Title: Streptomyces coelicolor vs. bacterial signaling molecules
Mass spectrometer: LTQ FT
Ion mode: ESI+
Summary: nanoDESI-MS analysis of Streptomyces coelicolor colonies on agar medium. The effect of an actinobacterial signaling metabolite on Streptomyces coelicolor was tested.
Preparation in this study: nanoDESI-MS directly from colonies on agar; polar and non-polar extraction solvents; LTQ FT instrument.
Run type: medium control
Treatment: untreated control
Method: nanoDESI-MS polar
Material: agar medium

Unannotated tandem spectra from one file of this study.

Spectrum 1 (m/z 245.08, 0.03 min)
peak	m/z	intensidade
1	85.85	170
2	111.87	86
3	119.88	40
4	128.90	77
5	129.88	66
6	131.91	23
7	146.86	744
8	147.88	129
9	180.95	98
10	184.98	32
11	199.05	46
12	199.98	24
13	209.04	26
14	217.04	101
15	226.08	230
16	227.03	999
17	227.97	118
18	236.41	26

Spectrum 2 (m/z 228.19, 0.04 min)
peak	m/z	intensidade
1	69.77	999
2	70.91	38
3	97.97	104
4	114.72	26
5	115.89	156
6	128.99	90
7	130.08	141
8	158.02	56
9	166.20	46
10	169.01	35
11	181.18	38
12	183.98	133
13	185.00	156
14	186.04	74
15	197.21	53
16	198.00	24
17	198.93	389
18	200.11	58
19	209.03	618
20	210.01	220
21	211.00	55
22	212.26	30

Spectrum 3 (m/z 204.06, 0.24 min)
peak	m/z	intensidade
1	69.68	46
2	85.85	412
3	112.88	429
4	116.20	47
5	129.05	123
6	131.97	350
7	132.87	31
8	134.81	34
9	139.88	35
10	142.93	348
11	143.92	49
12	157.02	205
13	158.00	110
14	158.92	72
15	159.57	30
16	171.80	37
17	172.81	38
18	174.95	227
19	176.13	55
20	184.91	999
21	185.91	377
22	186.94	73

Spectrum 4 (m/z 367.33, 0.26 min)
peak	m/z	intensidade
1	111.91	42
2	190.92	70
3	213.80	155
4	235.16	105
5	235.67	57
6	249.82	87
7	250.63	130
8	253.07	98
9	255.10	89
10	283.16	275
11	288.21	105
12	292.29	45
13	294.16	427
14	322.11	148
15	323.09	108
16	325.09	211
17	336.28	122
18	338.17	157
19	339.36	205
20	348.13	999
21	348.88	237
22	350.05	102

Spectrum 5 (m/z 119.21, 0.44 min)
peak	m/z	intensidade
1	57.80	91
2	58.77	114
3	71.77	999
4	72.80	203
5	92.89	23

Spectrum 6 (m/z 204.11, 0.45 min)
peak	m/z	intensidade
1	68.93	25
2	70.01	103
3	85.88	192
4	86.77	98
5	112.83	258
6	117.93	34
7	129.95	54
8	132.01	130
9	141.30	47
10	142.90	243
11	143.82	42
12	157.07	93
13	157.94	155
14	173.23	56
15	175.00	67
16	184.95	999
17	185.91	385
18	187.11	135
19	188.02	349

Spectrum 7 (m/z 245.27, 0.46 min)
peak	m/z	intensidade
1	85.89	157
2	111.82	44
3	116.04	23
4	120.06	34
5	128.92	75
6	129.95	47
7	146.94	700
8	147.90	149
9	181.02	148
10	184.96	29
11	198.99	57
12	199.97	33
13	209.01	25
14	217.03	79
15	226.04	196
16	227.01	999
17	228.02	162
18	229.06	64

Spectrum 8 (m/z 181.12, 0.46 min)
peak	m/z	intensidade
1	69.91	76
2	83.89	145
3	124.86	999
4	126.02	31
5	152.97	748

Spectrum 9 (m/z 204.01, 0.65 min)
peak	m/z	intensidade
1	69.78	104
2	84.76	40
3	85.82	607
4	86.99	34
5	112.77	205
6	113.95	46
7	115.94	43
8	129.02	37
9	131.85	459
10	133.03	70
11	133.91	47
12	142.89	537
13	143.93	36
14	147.25	27
15	157.08	227
16	157.97	64
17	159.95	40
18	168.00	47
19	174.91	126
20	176.24	71
21	184.91	999
22	186.03	306

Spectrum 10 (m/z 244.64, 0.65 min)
peak	m/z	intensidade
1	85.86	118
2	111.89	91
3	115.88	20
4	119.88	44
5	128.89	80
6	129.91	54
7	146.98	711
8	147.95	131
9	181.02	103
10	184.97	32
11	199.04	32
12	217.05	89
13	226.00	280
14	226.99	999
15	228.01	96
16	235.46	29

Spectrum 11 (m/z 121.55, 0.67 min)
peak	m/z	intensidade
1	68.84	87
2	72.72	48
3	74.76	81
4	80.02	87
5	80.91	116
6	92.84	779
7	93.83	999
8	100.38	81
9	101.77	23
10	102.90	403
11	104.03	174
12	104.99	244
13	108.86	30
14	109.53	264
15	112.21	72
16	118.68	45

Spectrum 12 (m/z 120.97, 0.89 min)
peak	m/z	intensidade
1	71.86	102
2	73.80	970
3	74.83	21
4	92.81	176
5	101.83	999
6	102.80	108
